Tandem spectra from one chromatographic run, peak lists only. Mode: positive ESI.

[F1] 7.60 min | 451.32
* 451.3211 -> 100,
* 95.0862 -> 13,
* 433.3106 -> 10,
* 109.1017 -> 10,
* 89.0603 -> 9,
* 163.1485 -> 8,
* 149.1328 -> 8,
* 107.0859 -> 8,
* 133.1015 -> 7,
* 121.1016 -> 7

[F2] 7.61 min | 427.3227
* 381.3162 -> 100,
* 427.3216 -> 45,
* 95.0862 -> 34,
* 109.1018 -> 30,
* 81.0706 -> 24,
* 69.0707 -> 22,
* 273.2219 -> 22,
* 382.3195 -> 21,
* 121.1017 -> 20,
* 409.3089 -> 19

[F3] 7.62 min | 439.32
* 95.0862 -> 100,
* 133.1016 -> 92,
* 109.1017 -> 76,
* 201.1644 -> 71,
* 121.1017 -> 67,
* 107.0862 -> 63,
* 119.0862 -> 54,
* 175.1489 -> 52,
* 147.1173 -> 49,
* 159.1171 -> 49

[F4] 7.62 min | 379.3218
* 81.0705 -> 100,
* 95.0861 -> 97,
* 121.1016 -> 90,
* 69.0706 -> 80,
* 93.0705 -> 71,
* 67.0550 -> 69,
* 83.0862 -> 65,
* 97.1017 -> 57,
* 135.1171 -> 57,
* 109.1017 -> 50

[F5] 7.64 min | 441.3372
* 95.0860 -> 100,
* 109.1014 -> 98,
* 121.1013 -> 79,
* 107.0858 -> 56,
* 81.0704 -> 56,
* 233.1901 -> 52,
* 133.1013 -> 50,
* 135.1169 -> 46,
* 123.1170 -> 45,
* 441.3353 -> 45

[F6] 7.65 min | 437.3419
* 95.0862 -> 100,
* 81.0706 -> 69,
* 109.1017 -> 57,
* 69.0707 -> 53,
* 121.1015 -> 53,
* 83.0862 -> 50,
* 57.0707 -> 43,
* 135.1171 -> 38,
* 71.0863 -> 34,
* 107.0861 -> 33

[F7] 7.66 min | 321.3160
* 69.0707 -> 100,
* 83.0862 -> 81,
* 95.0862 -> 78,
* 97.1018 -> 69,
* 81.0706 -> 69,
* 109.1017 -> 50,
* 57.0707 -> 43,
* 55.0551 -> 39,
* 67.0550 -> 38,
* 121.1016 -> 34

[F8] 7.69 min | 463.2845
* 355.2260 -> 100,
* 463.2793 -> 69,
* 356.2291 -> 15,
* 131.0472 -> 7

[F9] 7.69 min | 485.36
* 95.0861 -> 100,
* 485.3647 -> 80,
* 425.3419 -> 66,
* 109.1017 -> 65,
* 121.1015 -> 60,
* 107.0861 -> 60,
* 81.0706 -> 59,
* 149.1328 -> 58,
* 135.1170 -> 57,
* 161.1328 -> 50

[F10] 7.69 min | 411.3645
* 221.1905 -> 100,
* 163.1484 -> 90,
* 95.0861 -> 87,
* 97.0653 -> 65,
* 121.1016 -> 64,
* 109.1017 -> 57,
* 107.0861 -> 56,
* 137.1328 -> 54,
* 135.1172 -> 52,
* 81.0706 -> 51

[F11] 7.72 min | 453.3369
* 453.3369 -> 100,
* 435.3260 -> 93,
* 297.1853 -> 46,
* 229.1224 -> 32,
* 436.3286 -> 25,
* 95.0860 -> 24,
* 63.8853 -> 18,
* 417.3152 -> 15,
* 201.1274 -> 14,
* 191.1795 -> 12

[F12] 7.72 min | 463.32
* 463.3231 -> 100,
* 355.2244 -> 18,
* 64.0530 -> 5,
* 356.2271 -> 3,
* 392.2700 -> 3,
* 377.2444 -> 2,
* 57.0706 -> 1,
* 131.0470 -> 1

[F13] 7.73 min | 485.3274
* 193.1224 -> 100,
* 439.3207 -> 94,
* 369.3158 -> 68,
* 457.3314 -> 56,
* 411.3263 -> 43,
* 165.1274 -> 36,
* 95.0859 -> 31,
* 440.3249 -> 23,
* 121.1013 -> 22,
* 109.1014 -> 21

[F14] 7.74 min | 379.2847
* 179.1069 -> 100,
* 161.0963 -> 49,
* 133.1015 -> 49,
* 107.0860 -> 39,
* 135.1171 -> 20,
* 93.0704 -> 17,
* 121.0652 -> 12,
* 180.1102 -> 7,
* 197.1176 -> 5,
* 151.1118 -> 4

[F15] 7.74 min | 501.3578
* 423.3264 -> 100,
* 483.3476 -> 41,
* 424.3300 -> 25,
* 217.1587 -> 18,
* 381.3162 -> 17,
* 285.1857 -> 16,
* 95.0861 -> 15,
* 219.1389 -> 11,
* 137.1328 -> 11,
* 484.3518 -> 10

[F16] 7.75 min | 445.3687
* 191.1070 -> 100,
* 95.0862 -> 76,
* 81.0706 -> 72,
* 175.1121 -> 65,
* 287.2011 -> 65,
* 109.1016 -> 59,
* 69.0707 -> 52,
* 107.0861 -> 47,
* 173.0964 -> 43,
* 409.3474 -> 36

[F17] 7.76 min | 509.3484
* 509.3470 -> 100,
* 197.0795 -> 23,
* 313.2780 -> 8,
* 57.0711 -> 8,
* 95.0869 -> 7,
* 253.1073 -> 3,
* 83.0867 -> 3,
* 304.0992 -> 3,
* 71.0866 -> 3,
* 81.0710 -> 2

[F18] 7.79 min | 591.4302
* 411.3652 -> 100,
* 81.0710 -> 26,
* 412.3684 -> 20,
* 107.0501 -> 5,
* 95.0866 -> 4,
* 157.1023 -> 4

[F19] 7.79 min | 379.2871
* 179.1079 -> 100,
* 133.1022 -> 50,
* 161.0973 -> 47,
* 107.0866 -> 41,
* 93.0710 -> 19,
* 135.1179 -> 19,
* 121.0658 -> 14,
* 63.8965 -> 8,
* 180.1115 -> 6,
* 105.0709 -> 4

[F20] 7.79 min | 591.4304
* 411.3652 -> 100,
* 412.3685 -> 56,
* 81.0710 -> 35,
* 157.1023 -> 7,
* 107.0502 -> 6,
* 95.0866 -> 6,
* 413.3718 -> 5

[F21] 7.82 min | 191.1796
* 191.1804 -> 100,
* 121.1019 -> 61,
* 95.0864 -> 59,
* 135.1175 -> 53,
* 107.0864 -> 33,
* 109.1020 -> 30,
* 69.0708 -> 20,
* 93.0708 -> 15,
* 149.1333 -> 15,
* 83.0864 -> 11

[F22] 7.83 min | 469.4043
* 191.1794 -> 100,
* 109.1015 -> 63,
* 95.0860 -> 60,
* 163.1482 -> 60,
* 149.1325 -> 43,
* 123.1170 -> 30,
* 135.1169 -> 28,
* 147.1168 -> 23,
* 121.1014 -> 23,
* 203.1797 -> 23

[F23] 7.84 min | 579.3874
* 579.3895 -> 100,
* 267.1213 -> 43,
* 323.1475 -> 10,
* 64.0196 -> 9,
* 313.2750 -> 6,
* 57.0708 -> 3,
* 95.0865 -> 2,
* 268.1248 -> 2

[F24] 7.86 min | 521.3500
* 521.3441 -> 100,
* 209.0795 -> 52,
* 265.1056 -> 7,
* 313.2748 -> 5,
* 71.0864 -> 4,
* 57.0709 -> 3,
* 210.0835 -> 3,
* 95.0862 -> 2

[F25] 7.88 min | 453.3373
* 435.3265 -> 100,
* 95.0862 -> 61,
* 121.1016 -> 57,
* 453.3379 -> 53,
* 215.1437 -> 48,
* 205.1591 -> 45,
* 109.1016 -> 44,
* 175.1122 -> 32,
* 119.0859 -> 31,
* 107.0859 -> 30

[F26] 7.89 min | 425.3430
* 95.0859 -> 100,
* 109.1014 -> 84,
* 121.1013 -> 76,
* 107.0858 -> 74,
* 383.3314 -> 70,
* 81.0704 -> 54,
* 135.1169 -> 48,
* 123.1170 -> 48,
* 149.1324 -> 48,
* 175.1481 -> 41

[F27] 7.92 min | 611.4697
* 81.0705 -> 100,
* 283.2638 -> 98,
* 95.0861 -> 93,
* 93.0705 -> 73,
* 67.0550 -> 70,
* 133.1014 -> 52,
* 109.1017 -> 52,
* 107.0861 -> 50,
* 159.1171 -> 48,
* 145.1014 -> 47

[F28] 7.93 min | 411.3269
* 411.3272 -> 100,
* 393.3168 -> 49,
* 161.1332 -> 36,
* 121.1019 -> 32,
* 95.0864 -> 30,
* 81.0707 -> 23,
* 137.1331 -> 21,
* 109.1020 -> 21,
* 107.0864 -> 17,
* 273.1861 -> 16

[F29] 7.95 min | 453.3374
* 435.3273 -> 100,
* 95.0862 -> 41,
* 453.3387 -> 24,
* 109.1018 -> 23,
* 98.9850 -> 22,
* 121.1017 -> 21,
* 436.3297 -> 21,
* 417.3153 -> 20,
* 107.0861 -> 19,
* 133.1016 -> 17

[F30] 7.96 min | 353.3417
* 57.0706 -> 100,
* 71.0861 -> 84,
* 69.0705 -> 75,
* 83.0860 -> 68,
* 81.0704 -> 61,
* 95.0859 -> 56,
* 97.1016 -> 46,
* 85.1017 -> 44,
* 121.1014 -> 42,
* 135.1169 -> 37

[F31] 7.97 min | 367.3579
* 57.0707 -> 100,
* 71.0862 -> 78,
* 69.0706 -> 68,
* 83.0861 -> 62,
* 97.1017 -> 52,
* 95.0860 -> 49,
* 85.1018 -> 46,
* 81.0705 -> 45,
* 121.1015 -> 37,
* 135.1170 -> 36

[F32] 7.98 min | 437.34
* 311.2729 -> 100,
* 95.0859 -> 72,
* 437.3430 -> 66,
* 109.1013 -> 52,
* 121.1013 -> 45,
* 81.0704 -> 34,
* 123.1169 -> 33,
* 119.0856 -> 30,
* 107.0857 -> 29,
* 324.2802 -> 28

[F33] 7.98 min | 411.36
* 95.0858 -> 100,
* 81.0703 -> 80,
* 121.1012 -> 78,
* 109.1013 -> 67,
* 107.0857 -> 57,
* 69.0704 -> 52,
* 135.1166 -> 43,
* 147.1168 -> 40,
* 161.1322 -> 38,
* 133.1011 -> 37

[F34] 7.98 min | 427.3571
* 95.0858 -> 100,
* 109.1013 -> 72,
* 121.1012 -> 62,
* 177.1635 -> 49,
* 81.0703 -> 44,
* 107.0857 -> 43,
* 135.1167 -> 41,
* 133.1011 -> 35,
* 85.0651 -> 33,
* 147.1166 -> 30

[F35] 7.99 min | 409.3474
* 95.0859 -> 100,
* 109.1014 -> 63,
* 121.1013 -> 54,
* 189.1637 -> 49,
* 107.0858 -> 49,
* 85.0653 -> 43,
* 81.0704 -> 38,
* 133.1012 -> 34,
* 135.1168 -> 31,
* 147.1168 -> 31

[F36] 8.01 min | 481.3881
* 55.0550 -> 100,
* 97.1017 -> 93,
* 83.0861 -> 75,
* 81.0705 -> 74,
* 95.0861 -> 58,
* 69.0706 -> 54,
* 79.0549 -> 50,
* 107.0860 -> 49,
* 67.0550 -> 42,
* 125.0964 -> 38

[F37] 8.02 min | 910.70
* 437.3421 -> 100,
* 438.3454 -> 45,
* 419.3321 -> 13,
* 455.3513 -> 9,
* 420.3352 -> 6,
* 299.2009 -> 5,
* 135.0805 -> 5,
* 477.3381 -> 4

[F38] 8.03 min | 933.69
* 478.3369 -> 100,
* 477.3336 -> 86,
* 479.3401 -> 26

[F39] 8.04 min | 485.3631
* 369.3163 -> 100,
* 453.3379 -> 60,
* 411.3271 -> 53,
* 383.3323 -> 46,
* 435.3277 -> 39,
* 95.0862 -> 26,
* 425.3430 -> 24,
* 393.3174 -> 23,
* 109.1019 -> 18,
* 351.3055 -> 18

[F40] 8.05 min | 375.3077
* 69.0710 -> 100,
* 249.1655 -> 57,
* 250.1728 -> 46,
* 375.3073 -> 44,
* 251.1806 -> 30,
* 83.0866 -> 23,
* 235.1497 -> 21,
* 157.1024 -> 20,
* 209.1339 -> 19,
* 223.1497 -> 19

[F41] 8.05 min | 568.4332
* 119.0868 -> 100,
* 145.1026 -> 96,
* 133.1025 -> 59,
* 157.1026 -> 54,
* 105.0712 -> 53,
* 107.0869 -> 48,
* 159.1183 -> 44,
* 93.0712 -> 43,
* 121.1025 -> 41,
* 171.1184 -> 38

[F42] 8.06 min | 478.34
* 478.3420 -> 100,
* 63.9149 -> 3,
* 95.0869 -> 3,
* 63.9186 -> 2,
* 133.1026 -> 2,
* 461.3423 -> 2,
* 145.1025 -> 2,
* 137.0590 -> 2,
* 81.0713 -> 2,
* 69.0711 -> 2

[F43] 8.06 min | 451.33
* 285.2239 -> 100,
* 161.0976 -> 49,
* 133.1025 -> 39,
* 149.0975 -> 32,
* 95.0868 -> 20,
* 107.0868 -> 20,
* 189.1295 -> 19,
* 313.1827 -> 18,
* 267.1771 -> 16,
* 135.0817 -> 14

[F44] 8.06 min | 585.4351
* 119.0869 -> 100,
* 145.1026 -> 93,
* 121.1026 -> 76,
* 133.1025 -> 66,
* 105.0712 -> 65,
* 93.0712 -> 64,
* 107.0868 -> 51,
* 81.0712 -> 49,
* 157.1027 -> 47,
* 159.1182 -> 46

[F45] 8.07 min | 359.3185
* 57.0710 -> 100,
* 71.0866 -> 85,
* 95.0866 -> 59,
* 85.1023 -> 52,
* 81.0709 -> 36,
* 109.1021 -> 29,
* 83.0866 -> 25,
* 69.0710 -> 24,
* 67.0553 -> 22,
* 97.1021 -> 20

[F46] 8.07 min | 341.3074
* 57.0710 -> 100,
* 71.0867 -> 76,
* 85.1023 -> 46,
* 95.0866 -> 38,
* 57.0346 -> 28,
* 81.0710 -> 24,
* 137.0971 -> 23,
* 109.1022 -> 22,
* 69.0710 -> 20,
* 83.0867 -> 18

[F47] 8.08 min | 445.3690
* 95.0861 -> 100,
* 69.0707 -> 73,
* 81.0705 -> 69,
* 71.0863 -> 65,
* 83.0862 -> 65,
* 109.1017 -> 64,
* 57.0707 -> 61,
* 107.0860 -> 54,
* 133.1016 -> 46,
* 121.1015 -> 41

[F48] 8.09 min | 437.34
* 437.3426 -> 100,
* 95.0861 -> 12,
* 419.3323 -> 10,
* 285.2223 -> 9,
* 109.1016 -> 8,
* 191.1797 -> 7,
* 121.1015 -> 7,
* 81.0706 -> 6,
* 107.0860 -> 6,
* 123.1171 -> 6

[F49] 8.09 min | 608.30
* 547.2718 -> 100,
* 548.2748 -> 95,
* 608.2964 -> 56,
* 461.2330 -> 23,
* 460.2251 -> 16,
* 462.2377 -> 12,
* 549.2775 -> 11,
* 114.0918 -> 6,
* 473.2362 -> 4,
* 459.2155 -> 4

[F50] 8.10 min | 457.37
* 109.1016 -> 100,
* 95.0860 -> 83,
* 191.1797 -> 67,
* 107.0860 -> 48,
* 121.1015 -> 46,
* 219.1749 -> 46,
* 167.1068 -> 41,
* 123.1171 -> 39,
* 81.0705 -> 35,
* 247.1692 -> 30

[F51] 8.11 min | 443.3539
* 425.3418 -> 100,
* 383.3304 -> 44,
* 95.0859 -> 24,
* 426.3456 -> 22,
* 137.1326 -> 18,
* 109.1014 -> 18,
* 69.0705 -> 14,
* 81.0704 -> 14,
* 83.0860 -> 13,
* 123.1169 -> 13

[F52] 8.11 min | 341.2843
* 341.2841 -> 100,
* 203.1431 -> 47,
* 137.0961 -> 14,
* 109.1015 -> 13,
* 95.0859 -> 9,
* 57.0706 -> 8,
* 245.1897 -> 7,
* 81.0704 -> 7,
* 71.0861 -> 6,
* 217.1586 -> 6

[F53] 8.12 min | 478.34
* 478.3371 -> 100,
* 64.0562 -> 3,
* 95.0859 -> 3,
* 57.0705 -> 1,
* 81.0703 -> 1,
* 71.0859 -> 1,
* 69.0705 -> 1,
* 83.0860 -> 1

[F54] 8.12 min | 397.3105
* 177.0909 -> 100,
* 135.0804 -> 79,
* 149.0960 -> 52,
* 273.2210 -> 43,
* 397.3086 -> 35,
* 95.0859 -> 28,
* 109.1014 -> 18,
* 271.2053 -> 17,
* 81.0703 -> 17,
* 147.1167 -> 14

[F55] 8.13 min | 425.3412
* 425.3415 -> 100,
* 95.0858 -> 50,
* 109.1015 -> 43,
* 69.0704 -> 37,
* 121.1013 -> 32,
* 81.0703 -> 29,
* 407.3297 -> 28,
* 107.0857 -> 27,
* 137.1323 -> 23,
* 135.1167 -> 22

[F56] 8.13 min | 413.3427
* 135.1169 -> 100,
* 81.0704 -> 83,
* 95.0860 -> 51,
* 121.1013 -> 37,
* 71.0861 -> 35,
* 163.1481 -> 33,
* 275.2731 -> 30,
* 57.0706 -> 30,
* 85.1017 -> 29,
* 107.0858 -> 27

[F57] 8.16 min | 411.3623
* 83.0860 -> 100,
* 69.0704 -> 42,
* 81.0703 -> 24,
* 55.0549 -> 24,
* 57.0705 -> 18,
* 411.3649 -> 16,
* 95.0859 -> 16,
* 97.1015 -> 15,
* 159.1166 -> 12,
* 71.0861 -> 12

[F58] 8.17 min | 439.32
* 95.0859 -> 100,
* 109.1014 -> 65,
* 81.0704 -> 55,
* 439.3142 -> 50,
* 121.1013 -> 46,
* 107.0859 -> 45,
* 123.1170 -> 43,
* 69.0705 -> 38,
* 135.1169 -> 35,
* 137.1323 -> 34

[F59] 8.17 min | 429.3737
* 83.0860 -> 100,
* 69.0705 -> 37,
* 55.0550 -> 27,
* 57.0706 -> 24,
* 165.0910 -> 23,
* 95.0859 -> 23,
* 81.0704 -> 20,
* 311.2951 -> 18,
* 109.1014 -> 17,
* 97.1016 -> 16

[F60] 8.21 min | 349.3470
* 69.0705 -> 100,
* 83.0861 -> 88,
* 95.0860 -> 82,
* 97.1016 -> 77,
* 81.0704 -> 70,
* 109.1015 -> 51,
* 57.0706 -> 50,
* 55.0550 -> 39,
* 67.0549 -> 38,
* 121.1014 -> 30

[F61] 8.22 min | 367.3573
* 57.0706 -> 100,
* 71.0861 -> 77,
* 69.0705 -> 65,
* 83.0860 -> 59,
* 97.1015 -> 53,
* 85.1016 -> 42,
* 95.0859 -> 41,
* 81.0704 -> 40,
* 135.1168 -> 37,
* 121.1013 -> 32

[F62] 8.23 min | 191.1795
* 191.1793 -> 100,
* 135.1168 -> 78,
* 95.0859 -> 54,
* 109.1014 -> 51,
* 121.1013 -> 51,
* 149.1324 -> 40,
* 107.0858 -> 30,
* 69.0704 -> 20,
* 93.0703 -> 17,
* 83.0860 -> 16

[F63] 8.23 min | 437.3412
* 437.3411 -> 100,
* 95.0857 -> 64,
* 109.1013 -> 50,
* 419.3305 -> 48,
* 213.1272 -> 40,
* 133.1010 -> 38,
* 121.1012 -> 37,
* 173.1321 -> 37,
* 159.1164 -> 30,
* 191.1429 -> 30

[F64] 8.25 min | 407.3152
* 179.1066 -> 100,
* 133.1012 -> 52,
* 161.0960 -> 49,
* 107.0858 -> 45,
* 135.1168 -> 21,
* 93.0702 -> 20,
* 121.0650 -> 12,
* 109.1014 -> 9,
* 95.0859 -> 8,
* 180.1099 -> 8

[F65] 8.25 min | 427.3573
* 95.0859 -> 100,
* 109.1014 -> 81,
* 324.2811 -> 59,
* 107.0858 -> 56,
* 121.1013 -> 54,
* 81.0704 -> 53,
* 69.0705 -> 51,
* 83.0860 -> 49,
* 123.1168 -> 48,
* 135.1168 -> 44

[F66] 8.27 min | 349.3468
* 69.0705 -> 100,
* 83.0860 -> 88,
* 95.0859 -> 76,
* 97.1015 -> 74,
* 81.0704 -> 73,
* 109.1014 -> 49,
* 57.0706 -> 44,
* 55.0549 -> 42,
* 67.0548 -> 42,
* 121.1012 -> 31

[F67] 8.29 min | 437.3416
* 437.3415 -> 100,
* 419.3314 -> 43,
* 213.1268 -> 33,
* 95.0859 -> 30,
* 133.1011 -> 26,
* 173.1326 -> 24,
* 159.1167 -> 21,
* 191.1431 -> 19,
* 121.1011 -> 19,
* 185.1315 -> 18

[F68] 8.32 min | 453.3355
* 453.3351 -> 100,
* 233.1536 -> 33,
* 95.0858 -> 26,
* 109.1015 -> 21,
* 121.1013 -> 18,
* 81.0703 -> 15,
* 435.3247 -> 15,
* 107.0857 -> 15,
* 69.0705 -> 13,
* 133.1009 -> 12

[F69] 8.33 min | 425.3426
* 83.0861 -> 100,
* 383.3314 -> 87,
* 95.0861 -> 71,
* 109.1016 -> 66,
* 69.0706 -> 66,
* 81.0705 -> 52,
* 121.1015 -> 48,
* 107.0860 -> 39,
* 123.1171 -> 37,
* 133.1014 -> 37

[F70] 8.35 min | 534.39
* 177.0548 -> 100,
* 145.0286 -> 43,
* 178.0581 -> 19,
* 146.0319 -> 6,
* 117.0337 -> 4

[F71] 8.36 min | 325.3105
* 57.0706 -> 100,
* 71.0862 -> 74,
* 83.0860 -> 44,
* 69.0705 -> 41,
* 85.1017 -> 40,
* 97.1016 -> 39,
* 95.0860 -> 27,
* 81.0706 -> 25,
* 121.1014 -> 21,
* 135.1168 -> 21

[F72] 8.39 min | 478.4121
* 311.2942 -> 100,
* 312.2974 -> 16

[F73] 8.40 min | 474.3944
* 97.1016 -> 100,
* 125.0962 -> 65,
* 157.1222 -> 62,
* 201.1637 -> 46,
* 83.0860 -> 45,
* 95.0859 -> 44,
* 85.0653 -> 39,
* 109.1015 -> 38,
* 325.2525 -> 36,
* 121.1014 -> 34

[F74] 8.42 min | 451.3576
* 95.0860 -> 100,
* 408.3026 -> 82,
* 115.0757 -> 77,
* 109.1015 -> 71,
* 97.1015 -> 66,
* 121.1015 -> 66,
* 107.0859 -> 59,
* 81.0705 -> 55,
* 135.1169 -> 50,
* 69.0707 -> 50

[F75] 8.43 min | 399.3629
* 83.0861 -> 100,
* 159.1170 -> 94,
* 95.0860 -> 90,
* 135.1169 -> 72,
* 109.1015 -> 69,
* 81.0704 -> 65,
* 161.1326 -> 59,
* 69.0705 -> 58,
* 147.1170 -> 51,
* 133.1014 -> 48

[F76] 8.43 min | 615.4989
* 95.0860 -> 100,
* 81.0705 -> 82,
* 67.0550 -> 54,
* 89.0602 -> 52,
* 109.1016 -> 51,
* 93.0704 -> 47,
* 69.0707 -> 47,
* 119.0858 -> 43,
* 121.1015 -> 42,
* 107.0860 -> 40

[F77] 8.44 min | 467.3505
* 467.3507 -> 100,
* 217.1587 -> 26,
* 109.1015 -> 20,
* 95.0860 -> 16,
* 67.0549 -> 12,
* 81.0705 -> 12,
* 63.9729 -> 9,
* 89.0603 -> 9,
* 57.0706 -> 9,
* 69.0705 -> 8

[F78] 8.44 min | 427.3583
* 95.0860 -> 100,
* 147.1169 -> 76,
* 69.0705 -> 71,
* 81.0705 -> 70,
* 381.3519 -> 65,
* 109.1015 -> 59,
* 427.3580 -> 59,
* 145.1012 -> 54,
* 159.1170 -> 54,
* 83.0861 -> 54

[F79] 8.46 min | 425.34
* 95.0861 -> 100,
* 109.1016 -> 88,
* 107.0860 -> 63,
* 121.1015 -> 58,
* 81.0706 -> 47,
* 123.1173 -> 45,
* 137.1328 -> 44,
* 69.0705 -> 39,
* 133.1015 -> 36,
* 119.0859 -> 35

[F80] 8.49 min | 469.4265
* 57.0707 -> 100,
* 69.0706 -> 93,
* 83.0862 -> 80,
* 71.0863 -> 72,
* 97.1018 -> 62,
* 95.0861 -> 49,
* 55.0551 -> 49,
* 81.0705 -> 40,
* 85.1019 -> 35,
* 121.1016 -> 28

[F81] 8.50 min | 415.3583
* 95.0861 -> 100,
* 81.0705 -> 97,
* 415.3580 -> 95,
* 397.3470 -> 73,
* 175.1120 -> 56,
* 109.1016 -> 51,
* 97.1017 -> 47,
* 159.1170 -> 42,
* 57.0707 -> 37,
* 83.0862 -> 37

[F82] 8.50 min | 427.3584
* 95.0861 -> 100,
* 121.1015 -> 86,
* 109.1016 -> 84,
* 147.1171 -> 66,
* 135.1171 -> 64,
* 107.0859 -> 63,
* 81.0705 -> 60,
* 123.1171 -> 58,
* 149.1327 -> 53,
* 191.1799 -> 53

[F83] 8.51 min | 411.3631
* 83.0861 -> 100,
* 69.0706 -> 51,
* 81.0705 -> 51,
* 159.1170 -> 35,
* 95.0860 -> 34,
* 109.1016 -> 29,
* 133.1013 -> 27,
* 57.0707 -> 27,
* 55.0550 -> 26,
* 107.0859 -> 22

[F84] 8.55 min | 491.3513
* 491.3511 -> 100,
* 476.3283 -> 1,
* 67.0549 -> 1,
* 109.1017 -> 1,
* 462.3075 -> 1

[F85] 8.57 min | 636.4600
* 177.0548 -> 100,
* 145.0286 -> 35,
* 178.0582 -> 16,
* 146.0319 -> 5

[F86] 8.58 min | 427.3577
* 83.0861 -> 100,
* 69.0706 -> 40,
* 55.0550 -> 23,
* 81.0705 -> 19,
* 427.3574 -> 13,
* 57.0707 -> 13,
* 97.1016 -> 13,
* 71.0862 -> 9,
* 409.3470 -> 9,
* 95.0860 -> 7

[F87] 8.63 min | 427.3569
* 83.0861 -> 100,
* 69.0706 -> 37,
* 55.0550 -> 24,
* 81.0705 -> 16,
* 427.3570 -> 14,
* 97.1016 -> 14,
* 57.0707 -> 13,
* 95.0860 -> 9,
* 71.0862 -> 8,
* 409.3484 -> 8

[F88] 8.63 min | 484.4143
* 95.0860 -> 100,
* 89.0603 -> 58,
* 57.0706 -> 48,
* 121.1016 -> 47,
* 69.0706 -> 46,
* 133.1016 -> 43,
* 81.0703 -> 42,
* 109.1016 -> 41,
* 55.0551 -> 40,
* 107.0861 -> 36

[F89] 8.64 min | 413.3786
* 159.1169 -> 100,
* 95.0860 -> 65,
* 161.1324 -> 60,
* 81.0704 -> 51,
* 147.1169 -> 46,
* 109.1014 -> 45,
* 69.0705 -> 42,
* 133.1013 -> 42,
* 395.3673 -> 42,
* 173.1326 -> 41

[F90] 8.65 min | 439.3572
* 95.0860 -> 100,
* 109.1016 -> 71,
* 97.1017 -> 68,
* 439.3577 -> 64,
* 121.1015 -> 51,
* 69.0706 -> 50,
* 81.0705 -> 47,
* 107.0859 -> 42,
* 137.1326 -> 42,
* 123.1171 -> 42

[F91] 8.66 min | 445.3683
* 137.0598 -> 100,
* 57.0706 -> 72,
* 69.0705 -> 54,
* 71.0862 -> 53,
* 151.0755 -> 45,
* 83.0860 -> 37,
* 417.3731 -> 37,
* 165.0907 -> 31,
* 95.0859 -> 28,
* 85.1017 -> 24

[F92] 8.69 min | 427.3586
* 95.0861 -> 100,
* 83.0862 -> 99,
* 109.1017 -> 75,
* 69.0706 -> 60,
* 81.0705 -> 58,
* 64.0161 -> 54,
* 121.1015 -> 49,
* 135.1172 -> 42,
* 107.0858 -> 41,
* 97.1017 -> 36

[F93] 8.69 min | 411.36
* 81.0706 -> 100,
* 95.0861 -> 73,
* 83.0862 -> 51,
* 69.0707 -> 43,
* 411.3637 -> 42,
* 109.1016 -> 42,
* 107.0860 -> 41,
* 71.0862 -> 38,
* 157.1013 -> 38,
* 57.0707 -> 35

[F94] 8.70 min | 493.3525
* 57.0707 -> 100,
* 127.1118 -> 63,
* 109.1016 -> 37,
* 67.0550 -> 24,
* 327.2536 -> 23,
* 95.0860 -> 20,
* 81.0705 -> 18,
* 89.0601 -> 14,
* 107.0861 -> 13,
* 83.0864 -> 13

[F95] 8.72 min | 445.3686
* 139.0755 -> 100,
* 161.0964 -> 91,
* 69.0706 -> 90,
* 83.0862 -> 81,
* 57.0707 -> 78,
* 165.0914 -> 69,
* 95.0860 -> 69,
* 97.1017 -> 66,
* 81.0707 -> 61,
* 109.1017 -> 57

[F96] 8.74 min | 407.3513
* 99.0444 -> 100,
* 125.0598 -> 100,
* 95.0859 -> 34,
* 69.0705 -> 29,
* 81.0704 -> 27,
* 83.0859 -> 24,
* 57.0706 -> 23,
* 97.1015 -> 18,
* 71.0861 -> 17,
* 109.1013 -> 17

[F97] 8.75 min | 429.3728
* 81.0705 -> 100,
* 429.3736 -> 96,
* 95.0861 -> 93,
* 175.1119 -> 65,
* 411.3642 -> 53,
* 69.0707 -> 52,
* 71.0863 -> 47,
* 109.1017 -> 47,
* 83.0862 -> 39,
* 159.1171 -> 38

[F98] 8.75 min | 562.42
* 177.0549 -> 100,
* 145.0287 -> 39,
* 178.0584 -> 15,
* 146.0322 -> 5

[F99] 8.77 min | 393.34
* 127.0401 -> 100,
* 57.0711 -> 24,
* 71.0867 -> 21,
* 85.1023 -> 15,
* 109.0296 -> 15,
* 115.0402 -> 10,
* 183.1028 -> 8,
* 141.0559 -> 6,
* 69.0711 -> 5,
* 169.0872 -> 5

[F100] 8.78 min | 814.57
* 535.2701 -> 100,
* 536.2738 -> 50,
* 534.2628 -> 24,
* 507.2776 -> 7,
* 461.2333 -> 7,
* 537.2766 -> 6,
* 462.2372 -> 6,
* 447.2171 -> 4,
* 508.2787 -> 4

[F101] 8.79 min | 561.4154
* 177.0562 -> 100,
* 145.0296 -> 37,
* 95.0868 -> 6,
* 178.0592 -> 6,
* 81.0711 -> 5

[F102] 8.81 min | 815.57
* 536.2748 -> 100,
* 535.2704 -> 70,
* 537.2780 -> 32,
* 534.2642 -> 14,
* 508.2811 -> 9,
* 462.2376 -> 9,
* 507.2838 -> 5,
* 461.2360 -> 5,
* 448.2202 -> 4

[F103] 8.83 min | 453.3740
* 203.1800 -> 100,
* 95.0862 -> 47,
* 189.1642 -> 40,
* 109.1018 -> 36,
* 97.1018 -> 25,
* 121.1018 -> 23,
* 191.1800 -> 23,
* 133.1016 -> 22,
* 107.0860 -> 22,
* 147.1173 -> 22

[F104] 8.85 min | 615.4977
* 95.0860 -> 100,
* 81.0704 -> 95,
* 89.0602 -> 93,
* 67.0549 -> 78,
* 121.1015 -> 68,
* 69.0706 -> 62,
* 93.0704 -> 55,
* 64.0553 -> 54,
* 107.0860 -> 50,
* 83.0860 -> 49

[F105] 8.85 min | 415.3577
* 151.0754 -> 100,
* 191.1067 -> 28,
* 177.0911 -> 28,
* 205.1222 -> 14,
* 57.0706 -> 8,
* 71.0862 -> 7,
* 150.0674 -> 5,
* 95.0859 -> 5,
* 69.0706 -> 5,
* 165.0908 -> 4

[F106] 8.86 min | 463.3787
* 177.0911 -> 100,
* 203.1066 -> 62,
* 139.0754 -> 46,
* 69.0705 -> 45,
* 57.0706 -> 37,
* 83.0860 -> 37,
* 445.3678 -> 34,
* 71.0861 -> 31,
* 137.0596 -> 27,
* 97.1016 -> 24

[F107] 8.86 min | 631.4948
* 95.0859 -> 100,
* 81.0704 -> 94,
* 179.1432 -> 87,
* 71.0861 -> 77,
* 67.0548 -> 72,
* 93.0702 -> 71,
* 293.2116 -> 62,
* 107.0857 -> 58,
* 121.1013 -> 57,
* 135.1171 -> 55

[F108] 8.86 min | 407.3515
* 99.0444 -> 100,
* 125.0598 -> 100,
* 95.0860 -> 38,
* 81.0704 -> 33,
* 69.0705 -> 32,
* 57.0706 -> 30,
* 83.0860 -> 28,
* 109.1014 -> 25,
* 97.1015 -> 19,
* 71.0861 -> 19

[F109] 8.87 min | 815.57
* 536.2736 -> 100,
* 535.2692 -> 69,
* 537.2769 -> 31,
* 534.2632 -> 13,
* 462.2368 -> 9,
* 508.2808 -> 8,
* 461.2333 -> 5,
* 507.2831 -> 5,
* 448.2200 -> 4

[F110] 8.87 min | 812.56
* 535.2706 -> 100,
* 534.2630 -> 33,
* 461.2336 -> 13,
* 507.2760 -> 9,
* 447.2175 -> 7

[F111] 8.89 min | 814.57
* 535.2697 -> 100,
* 536.2733 -> 52,
* 534.2625 -> 24,
* 507.2772 -> 9,
* 461.2335 -> 8,
* 462.2374 -> 6,
* 537.2767 -> 6,
* 508.2802 -> 4,
* 447.2166 -> 4

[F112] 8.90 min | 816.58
* 536.2728 -> 100,
* 537.2765 -> 89,
* 535.2682 -> 41,
* 538.2798 -> 18,
* 509.2830 -> 8,
* 462.2359 -> 8,
* 463.2411 -> 7,
* 508.2827 -> 7,
* 534.2628 -> 5,
* 448.2199 -> 5

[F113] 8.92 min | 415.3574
* 151.0755 -> 100,
* 177.0912 -> 36,
* 191.1068 -> 25,
* 205.1227 -> 14,
* 57.0707 -> 10,
* 71.0862 -> 7,
* 63.8841 -> 7,
* 69.0706 -> 6,
* 152.0790 -> 6,
* 85.1018 -> 5

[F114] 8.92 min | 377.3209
* 69.0706 -> 100,
* 83.0861 -> 25,
* 57.0707 -> 21,
* 81.0705 -> 19,
* 252.1873 -> 9,
* 251.1802 -> 8,
* 95.0859 -> 8,
* 183.1168 -> 8,
* 89.0603 -> 7,
* 157.1012 -> 6

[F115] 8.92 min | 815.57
* 536.2754 -> 100,
* 535.2711 -> 70,
* 537.2786 -> 31,
* 534.2644 -> 13,
* 508.2824 -> 9,
* 462.2386 -> 9,
* 461.2355 -> 5,
* 448.2215 -> 4,
* 507.2855 -> 4

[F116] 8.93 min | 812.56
* 535.2706 -> 100,
* 534.2631 -> 34,
* 461.2335 -> 14,
* 507.2760 -> 9,
* 447.2175 -> 7

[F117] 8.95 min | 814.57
* 535.2707 -> 100,
* 536.2742 -> 51,
* 534.2633 -> 24,
* 507.2792 -> 8,
* 461.2343 -> 8,
* 462.2376 -> 6,
* 537.2774 -> 6,
* 447.2171 -> 5

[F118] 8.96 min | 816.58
* 536.2734 -> 100,
* 537.2770 -> 93,
* 535.2689 -> 41,
* 538.2805 -> 20,
* 462.2373 -> 9,
* 508.2828 -> 8,
* 509.2836 -> 8,
* 463.2401 -> 7,
* 534.2626 -> 6,
* 448.2213 -> 4

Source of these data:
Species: Euphorbiaceae
MS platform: Q-Exactive Plus
Preparation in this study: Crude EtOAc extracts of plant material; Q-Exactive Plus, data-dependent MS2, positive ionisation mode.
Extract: ethyl acetate
Setting: New Caledonia
Material: plant crude extract
Method: Q-Exactive Plus, ddMS2, positive mode
Title: New Caledonian Euphorbiaceae part1
Tags: euphorbiaceae, new-caledonia
